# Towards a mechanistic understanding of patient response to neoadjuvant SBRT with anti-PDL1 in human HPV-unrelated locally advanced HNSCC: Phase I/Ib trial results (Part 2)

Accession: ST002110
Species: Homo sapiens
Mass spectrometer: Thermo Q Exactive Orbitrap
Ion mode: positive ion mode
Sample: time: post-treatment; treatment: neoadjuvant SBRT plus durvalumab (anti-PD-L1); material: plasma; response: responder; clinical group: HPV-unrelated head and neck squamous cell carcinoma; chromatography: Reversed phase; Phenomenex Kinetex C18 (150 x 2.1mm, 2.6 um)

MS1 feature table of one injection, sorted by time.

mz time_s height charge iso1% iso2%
816.844 38 1.6e5 - - -
157.080 38 1.6e5 - - -
157.084 38 1.1e5 - - -
298.052 38 1.1e5 - - -
406.952 38 9.2e4 - - -
313.035 38 5.1e5 - - -
642.862 38 4.7e5 - - -
812.831 38 4.0e5 - - -
703.364 38 3.7e5 - - -
737.358 38 3.5e5 - - -
669.371 38 3.2e5 - - -
846.824 38 3.0e5 - - -
395.038 38 2.6e5 - - -
259.064 38 2.5e5 - - -
449.010 38 2.3e5 - - -
531.013 38 2.2e5 - - -
245.048 38 2.1e5 - - -
516.997 38 2.1e5 - - -
336.015 38 2.0e5 - - -
463.026 38 2.0e5 - - -
205.154 38 1.8e5 - - -
129.052 38 1.3e5 - - -
195.099 38 8.2e4 - - -
197.101 38 5.1e5 - - -
608.868 38 3.0e5 - - -
192.074 38 1.9e5 - - -
574.874 38 1.8e5 - - -
263.013 38 1.6e5 - - -
268.027 38 1.3e5 - - -
181.083 38 9.0e4 - - -
157.170 38 7.4e4 - - -
625.848 39 4.7e5 - - -
830.806 39 4.0e5 - - -
105.042 39 3.9e5 - - -
693.836 39 3.9e5 - - -
122.924 39 3.1e5 - - -
214.057 39 1.9e5 - - -
108.948 39 1.7e5 - - -
132.987 39 1.5e5 - - -
255.120 39 1.4e5 - - -
82.026 39 1.3e5 - - -
540.791 39 3.3e5 - - -
121.974 39 2.2e5 - - -
188.176 39 2.1e5 - - -
210.888 39 5.1e5 - - -
112.896 39 2.4e5 - - -
212.839 40 5.1e5 - - -
152.032 40 5.1e5 - - -
366.913 40 4.8e5 - - -
148.004 40 4.6e5 - - -
155.042 40 4.2e5 - - -
133.061 40 4.0e5 - - -
328.756 40 4.0e5 - - -
250.995 40 3.9e5 - - -
185.032 40 3.7e5 - - -
221.988 40 3.6e5 - - -
118.061 40 3.6e5 - - -
424.871 40 3.3e5 - - -
170.042 40 3.2e5 - - -
154.880 40 2.6e5 - - -
280.847 40 1.8e5 - - -
282.844 40 1.1e5 - - -
271.964 40 4.3e5 - - -
205.068 40 3.1e5 - - -
422.875 40 3.0e5 - - -
222.888 40 3.0e5 - - -
180.904 40 1.4e5 - - -
180.003 40 1.0e5 - - -
79.042 40 3.8e5 - - -
298.100 40 1.6e5 - - -
171.076 40 1.3e5 - - -
365.105 41 2.0e5 - - -
395.081 41 4.9e5 - - -
276.118 41 4.0e5 - - -
901.006 41 3.3e5 - - -
179.048 41 2.9e5 - - -
117.068 41 2.4e5 - - -
153.066 41 5.1e5 - - -
219.098 41 5.0e5 - - -
189.069 41 4.9e5 - - -
126.022 41 4.7e5 - - -
267.058 41 4.4e5 - - -
659.007 41 4.3e5 - - -
88.112 41 4.2e5 - - -
189.123 41 4.2e5 - - -
148.042 41 4.1e5 - - -
548.983 41 4.0e5 - - -
85.028 41 3.9e5 - - -
96.044 41 3.7e5 - - -
132.987 41 3.5e5 - - -
153.138 41 3.5e5 - - -
248.149 41 3.5e5 - - -
178.086 41 3.5e5 - - -
103.054 41 3.4e5 - - -
268.066 41 3.4e5 - - -
122.096 41 3.3e5 - - -
314.123 41 3.3e5 - - -
290.159 41 3.2e5 - - -
258.109 41 3.1e5 - - -
149.060 41 3.1e5 - - -
